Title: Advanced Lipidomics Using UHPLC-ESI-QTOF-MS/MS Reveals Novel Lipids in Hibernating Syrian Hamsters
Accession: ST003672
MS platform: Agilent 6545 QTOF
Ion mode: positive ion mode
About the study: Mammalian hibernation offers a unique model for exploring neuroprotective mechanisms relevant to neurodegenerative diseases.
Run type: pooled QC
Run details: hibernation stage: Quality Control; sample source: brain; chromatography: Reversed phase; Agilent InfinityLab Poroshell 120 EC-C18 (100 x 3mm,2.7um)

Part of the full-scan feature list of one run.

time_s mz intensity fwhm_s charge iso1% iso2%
55 429.204 2.4e3 7 - - -
55 465.296 1.7e3 9 1 44 -
55 335.222 1.2e3 14 - - -
55 427.188 1.2e3 6 - - -
55 341.210 1.1e3 14 - - -
55 355.226 1.0e3 7 - - -
55 357.206 8.2e2 11 - - -
56 485.359 8.3e3 4 1 32 -
56 421.199 3.9e3 6 1 25 -
56 243.183 3.9e3 3 - - -
56 437.194 2.7e3 8 1 27 -
56 442.337 2.2e3 69 - - -
56 417.275 2.2e3 6 1 35 27
56 365.232 1.8e3 10 - - -
56 481.291 1.7e3 8 - - -
56 397.179 1.5e3 6 - - -
56 447.286 1.3e3 11 - - -
56 435.179 1.3e3 8 - - -
56 381.228 1.2e3 8 - - -
56 413.173 1.1e3 11 - - -
56 371.149 1.1e3 4 - - -
56 447.214 1.0e3 9 - - -
56 391.247 1.0e3 7 - - -
56 425.265 9.5e2 8 - - -
56 433.276 8.8e2 9 - - -
57 457.291 1.9e3 7 1 26 -
57 423.214 1.4e3 10 - - -
57 250.144 1.1e3 145 - - -
57 399.192 1.1e3 9 - - -
57 409.271 8.0e2 13 - - -
57 397.222 7.9e2 11 - - -
58 439.280 1.7e3 8 1 42 -
58 301.218 1.4e3 12 - - -
58 363.216 1.2e3 11 - - -
58 419.184 1.2e3 8 - - -
58 371.222 1.1e3 11 - - -
58 347.222 7.7e2 32 - - -
59 455.275 1.3e3 7 - - -
59 435.282 1.1e3 21 - - -
59 309.130 8.4e2 28 - - -
60 423.285 1.3e3 14 - - -
60 202.217 1.0e3 6 - - -
60 188.175 1.0e3 17 - - -
61 305.001 1.7e3 69 - - -
62 158.092 1.8e3 29 - - -
62 100.112 8.8e2 141 - - -
63 147.113 1.6e3 50 - - -
63 443.343 7.8e2 56 - - -
64 489.296 9.0e3 4 1 27 6
64 281.138 5.3e3 4 - - -
64 453.167 4.9e3 3 1 31 -
64 130.096 3.5e3 34 - - -
64 135.080 3.4e3 4 - - -
64 460.270 3.4e3 3 - - -
64 295.118 2.2e3 4 - - -
64 562.337 1.9e3 3 - - -
64 560.327 1.6e3 6 1 36 -
64 516.332 1.6e3 4 - - -
64 548.322 1.6e3 4 - - -
64 488.301 1.5e3 5 - - -
64 107.086 1.3e3 5 - - -
64 544.363 1.3e3 4 - - -
64 502.281 1.1e3 3 - - -
65 180.904 1.7e3 45 - - -
65 524.277 1.7e3 12 1 41 -
65 467.395 1.2e3 4 - - -
66 148.097 7.7e3 164 - - -
66 200.176 1.4e3 11 - - -
66 400.270 1.1e3 23 - - -
66 467.309 8.7e2 21 - - -
66 386.291 8.1e2 6 - - -
67 449.265 1.2e3 6 - - -
67 451.315 8.8e2 12 - - -
68 300.199 8.3e3 4 2 30 -
68 327.232 7.5e3 11 1 26 -
68 383.199 2.5e3 10 1 32 -
68 189.160 2.3e3 22 - - -
68 330.227 1.9e3 4 - - -
68 419.775 1.4e3 4 2 62 -
68 424.271 8.3e2 10 - - -
69 228.269 8.3e2 6 - - -
69 527.434 8.1e2 78 - - -
70 721.506 3.1e3 5 1 43 -
70 500.277 1.9e3 9 - - -
70 157.108 1.6e3 7 - - -
70 664.457 1.1e3 8 - - -
70 427.315 9.8e2 15 - - -
70 341.207 8.6e2 10 - - -
70 295.226 8.3e2 14 - - -
71 398.312 4.2e3 57 - - -
71 367.225 1.5e3 12 - - -
72 449.301 3.5e3 10 1 34 -
72 481.411 3.4e3 5 - - -
72 465.296 2.0e3 16 1 31 -
72 157.080 1.5e3 40 - - -
72 423.357 1.5e3 4 - - -
73 433.306 6.6e3 8 1 30 8
73 357.243 1.9e3 8 - - -
73 413.210 1.4e3 9 - - -
73 538.350 1.4e3 5 1 33 -
73 397.234 1.2e3 11 - - -
73 405.204 1.1e3 22 - - -
73 272.258 1.1e3 5 - - -
73 512.298 1.1e3 9 - - -
73 286.232 9.5e2 87 - - -
73 358.245 8.0e2 6 - - -
73 408.274 7.8e2 12 - - -
74 401.348 3.3e3 4 - - -
74 339.232 2.7e3 11 - - -
74 384.274 2.0e3 8 - - -
74 389.209 1.4e3 9 - - -
74 389.229 1.4e3 13 - - -
74 254.138 1.3e3 122 - - -
74 554.344 9.1e2 12 1 39 -
74 478.293 9.0e2 6 - - -
75 303.232 6.4e3 8 1 22 -
75 425.301 5.5e3 8 1 32 -
75 409.306 4.0e3 7 - - -
75 305.303 1.8e3 15 - - -
75 373.236 1.8e3 21 1 36 -
75 343.225 1.4e3 17 - - -
75 368.279 1.4e3 5 - - -
75 359.199 1.0e3 13 - - -
75 496.302 1.0e3 6 - - -
76 384.773 5.1e3 5 2 51 -
76 315.232 1.9e3 8 - - -
76 325.218 1.3e3 10 - - -
76 329.268 1.0e3 11 - - -
76 388.311 8.5e2 4 - - -
77 230.248 4.6e3 4 1 15 -
77 223.064 3.8e3 4 - - -
77 441.296 3.4e3 21 1 33 -
77 401.279 2.5e3 10 1 35 -
77 331.227 2.4e3 7 1 23 -
77 333.242 2.2e3 8 - - -
77 316.235 1.5e3 36 - - -
77 499.374 1.4e3 5 - - -
77 144.927 1.4e3 62 - - -
77 202.885 1.1e3 38 - - -
77 252.123 1.0e3 52 - - -
77 408.293 9.0e2 16 - - -
77 768.536 8.5e2 4 - - -
77 211.144 7.8e2 152 - - -
78 294.206 3.4e3 6 - - -
78 403.316 3.4e3 16 1 29 -
78 327.252 2.2e3 7 - - -
78 221.117 1.9e3 6 - - -
78 417.274 1.2e3 10 1 26 -
78 345.263 7.9e2 16 - - -
79 392.278 8.1e2 9 - - -
80 495.427 8.7e3 4 1 35 -
80 437.373 3.1e3 5 - - -
80 431.291 2.2e3 9 - - -
80 391.270 2.0e3 4 - - -
80 316.284 1.2e3 7 - - -
80 140.002 8.7e2 31 - - -
81 129.110 8.3e2 47 - - -
81 302.268 8.2e2 8 - - -
82 349.237 3.2e3 9 1 21 -
82 377.279 1.6e3 8 - - -
82 142.948 1.3e3 70 - - -
82 297.242 1.2e3 6 - - -
82 419.288 9.7e2 9 - - -
82 355.295 8.0e2 6 - - -
82 393.274 7.7e2 13 - - -
83 491.230 1.2e3 4 - - -
83 279.232 1.1e3 12 - - -
83 378.266 1.0e3 6 - - -
84 414.321 1.6e3 7 - - -
85 407.290 2.9e3 18 - - -
85 399.316 1.5e3 55 - - -
85 415.322 1.0e3 6 - - -
86 319.227 1.6e3 6 1 28 -
87 417.285 7.2e3 6 1 28 -
87 475.339 5.8e3 5 1 26 -
87 258.181 1.1e3 140 - - -
87 439.268 9.4e2 6 - - -
88 453.343 7.4e3 385 - - -
88 365.209 8.9e2 4 - - -
89 343.226 3.7e3 4 - - -
89 288.253 1.5e3 5 - - -
89 359.219 1.4e3 5 - - -
90 713.421 8.0e3 5 1 45 14
90 357.215 2.4e3 4 2 35 -
90 471.321 1.1e3 4 - - -
91 331.263 1.2e3 14 - - -
91 437.337 7.7e2 11 - - -
92 114.092 4.1e3 231 - - -
92 336.310 1.4e3 5 - - -
92 515.354 1.1e3 6 - - -
92 256.300 1.0e3 6 - - -
92 319.284 8.6e2 7 - - -
93 424.363 2.2e3 69 1 33 -
93 362.290 9.8e2 5 - - -
93 475.319 7.9e2 9 - - -
94 304.289 7.4e3 4 - - -
94 460.293 9.6e2 5 - - -
94 469.392 9.6e2 12 - - -
95 440.338 9.2e2 6 - - -
96 149.023 2.9e3 8 1 17 -
